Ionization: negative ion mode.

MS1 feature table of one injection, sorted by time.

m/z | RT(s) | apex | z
112.983 | 163 | 7.1e0 | -
102.949 | 163 | 1.7e1 | -
146.931 | 164 | 1.1e1 | -
217.853 | 164 | 8.1e0 | -
183.015 | 164 | 1.4e1 | -
121.026 | 164 | 4.5e0 | -
226.035 | 165 | 6.1e0 | -
162.885 | 165 | 3.0e0 | -
117.928 | 165 | 7.1e0 | -
162.979 | 166 | 8.1e0 | -
136.042 | 166 | 5.7e0 | -
325.960 | 166 | 3.0e0 | -
160.040 | 166 | 1.8e1 | -
565.056 | 166 | 9.1e0 | -
594.157 | 167 | 8.1e0 | -
436.030 | 167 | 7.7e0 | -
183.015 | 168 | 1.5e1 | -
161.088 | 169 | 8.1e0 | -
404.996 | 169 | 1.6e1 | -
1049.291 | 169 | 1.3e1 | -
375.043 | 170 | 2.3e1 | -
491.977 | 170 | 5.1e0 | -
178.839 | 170 | 5.1e0 | -
436.038 | 171 | 1.7e1 | -
152.898 | 172 | 1.5e1 | -
446.070 | 174 | 1.3e1 | -
565.025 | 174 | 5.1e0 | -
115.915 | 174 | 3.0e0 | -
229.017 | 175 | 5.4e0 | -
500.025 | 177 | 1.2e1 | -
611.140 | 177 | 1.7e1 | -
781.102 | 178 | 1.9e1 | -
480.065 | 179 | 8.1e0 | -
385.116 | 179 | 6.1e0 | -
111.007 | 180 | 2.0e0 | -
977.319 | 180 | 1.1e1 | -
1154.393 | 181 | 1.1e1 | -
121.034 | 181 | 2.0e0 | -
517.141 | 182 | 2.3e1 | -
162.891 | 182 | 9.1e0 | -
183.013 | 182 | 1.5e1 | -
112.983 | 182 | 9.1e0 | -
102.947 | 183 | 2.2e1 | -
173.869 | 183 | 8.7e0 | -
313.100 | 183 | 5.1e0 | -
479.092 | 183 | 4.3e0 | -
103.918 | 184 | 1.0e1 | -
162.983 | 184 | 9.5e0 | -
217.852 | 185 | 4.4e0 | -
408.039 | 186 | 1.9e1 | -
410.027 | 186 | 5.9e0 | -
861.971 | 187 | 3.0e0 | -
422.347 | 187 | 2.8e1 | -
994.973 | 187 | 2.5e1 | -
183.016 | 187 | 1.9e1 | -
909.992 | 188 | 3.2e1 | 1
152.891 | 188 | 2.9e1 | -
491.973 | 188 | 1.6e1 | -
572.926 | 188 | 1.2e1 | -
178.035 | 188 | 3.1e1 | -
586.931 | 188 | 9.1e0 | -
534.953 | 189 | 1.5e1 | -
115.924 | 189 | 1.0e1 | -
206.971 | 189 | 8.1e0 | -
412.018 | 189 | 3.5e1 | -
565.049 | 191 | 6.1e0 | -
611.131 | 191 | 1.1e1 | -
359.102 | 192 | 1.0e1 | -
547.137 | 192 | 6.1e0 | -
153.017 | 193 | 2.0e1 | -
1473.505 | 193 | 2.0e1 | -
152.011 | 193 | 1.5e1 | -
613.146 | 193 | 7.1e0 | -
372.100 | 194 | 3.2e1 | -
191.032 | 194 | 2.7e1 | -
183.017 | 194 | 1.3e1 | -
135.041 | 194 | 1.2e1 | -
103.922 | 194 | 8.1e0 | -
478.079 | 194 | 5.1e0 | -
183.013 | 196 | 1.4e1 | -
173.872 | 196 | 6.1e0 | -
100.932 | 197 | 5.1e0 | -
195.065 | 197 | 1.7e1 | -
766.151 | 198 | 2.6e1 | -
767.130 | 198 | 1.7e1 | -
174.881 | 198 | 8.7e0 | -
102.947 | 199 | 1.5e1 | -
206.975 | 200 | 1.2e1 | -
134.868 | 200 | 5.1e0 | -
178.842 | 200 | 4.1e0 | -
785.133 | 201 | 1.4e1 | -
134.986 | 201 | 1.2e1 | -
226.875 | 203 | 2.4e1 | -
911.112 | 204 | 2.9e1 | -
168.887 | 204 | 1.9e1 | -
733.050 | 204 | 1.4e1 | -
654.151 | 204 | 7.1e0 | -
720.994 | 204 | 3.5e1 | -
703.070 | 204 | 2.7e1 | -
448.823 | 204 | 2.3e1 | -
115.924 | 204 | 1.5e1 | -
547.973 | 205 | 2.9e1 | -
568.976 | 205 | 2.6e1 | -
306.977 | 205 | 2.4e1 | -
349.081 | 205 | 9.1e0 | -
499.962 | 206 | 3.1e1 | -
489.022 | 206 | 2.7e1 | -
152.894 | 206 | 2.7e1 | -
116.928 | 206 | 3.0e1 | -
446.056 | 206 | 2.1e1 | -
785.152 | 207 | 1.9e1 | -
436.031 | 209 | 1.9e1 | -
1216.912 | 212 | 1.5e1 | -
102.948 | 212 | 1.4e1 | -
438.037 | 212 | 7.1e0 | -
178.843 | 212 | 3.0e0 | -
827.309 | 213 | 1.0e1 | -
247.061 | 213 | 2.9e1 | -
464.056 | 214 | 1.4e1 | -
452.043 | 214 | 9.1e0 | -
118.996 | 214 | 5.2e0 | -
161.045 | 214 | 7.1e0 | -
756.188 | 215 | 2.9e1 | -
784.132 | 215 | 2.1e1 | -
183.013 | 215 | 2.0e1 | -
680.222 | 215 | 1.3e1 | -
396.119 | 217 | 2.6e1 | -
1376.424 | 217 | 9.1e0 | -
117.929 | 217 | 6.1e0 | -
116.927 | 218 | 2.7e1 | -
1133.289 | 218 | 1.7e1 | -
463.041 | 218 | 1.6e1 | -
112.983 | 219 | 6.1e0 | -
1537.027 | 220 | 9.1e0 | -
134.867 | 220 | 6.5e0 | -
581.174 | 221 | 2.4e1 | -
247.058 | 222 | 3.6e1 | -
1448.967 | 222 | 4.1e0 | -
190.048 | 223 | 1.8e1 | -
103.923 | 223 | 9.4e0 | -
511.074 | 223 | 8.1e0 | -
105.933 | 223 | 6.1e0 | -
145.929 | 223 | 5.1e0 | -
484.010 | 223 | 5.1e0 | -
146.937 | 223 | 1.3e1 | -
162.894 | 223 | 3.0e0 | -
857.115 | 225 | 3.2e1 | -
255.109 | 225 | 1.8e1 | -
624.129 | 225 | 5.4e0 | -
161.044 | 226 | 3.1e1 | -
355.102 | 227 | 1.3e1 | -
115.922 | 227 | 6.6e0 | -
514.152 | 228 | 2.3e1 | -
183.014 | 228 | 1.9e1 | -
103.915 | 228 | 9.4e0 | -
152.892 | 228 | 1.0e1 | -
425.056 | 229 | 1.2e1 | -
310.092 | 229 | 1.7e1 | -
474.078 | 229 | 1.7e1 | -
371.096 | 230 | 3.2e1 | -
367.107 | 230 | 2.7e1 | -
554.989 | 230 | 5.1e0 | -
529.022 | 231 | 3.6e1 | -
509.975 | 231 | 3.5e1 | -
389.115 | 231 | 3.3e1 | -
970.076 | 231 | 2.9e1 | -
277.069 | 231 | 2.7e1 | -
896.094 | 231 | 2.7e1 | -
646.967 | 231 | 2.6e1 | -
439.026 | 231 | 2.5e1 | -
922.115 | 231 | 2.5e1 | -
1208.243 | 231 | 2.1e1 | -
193.053 | 231 | 2.0e1 | -
608.163 | 231 | 1.7e1 | 1
484.032 | 231 | 3.4e1 | -
117.923 | 232 | 5.5e0 | -
521.168 | 233 | 3.2e1 | -
701.219 | 233 | 1.9e1 | -
178.979 | 234 | 8.7e0 | -
547.019 | 235 | 1.6e1 | -
101.021 | 235 | 6.1e0 | -
494.065 | 236 | 2.2e1 | -
573.970 | 236 | 1.2e1 | -
429.138 | 236 | 1.2e1 | -
541.007 | 237 | 8.1e0 | -
519.018 | 237 | 7.2e0 | -
195.063 | 237 | 3.4e1 | -
208.038 | 238 | 8.1e0 | -
578.147 | 238 | 3.1e1 | -
465.037 | 238 | 1.1e1 | -
538.963 | 239 | 1.2e1 | -
369.085 | 239 | 2.9e1 | -
183.013 | 239 | 2.0e1 | -
769.192 | 239 | 2.0e1 | -
295.081 | 239 | 2.0e1 | -
179.063 | 239 | 2.0e1 | -
436.027 | 239 | 9.1e0 | -
112.985 | 239 | 7.3e0 | -
427.994 | 240 | 3.3e1 | -
209.044 | 240 | 2.6e1 | -
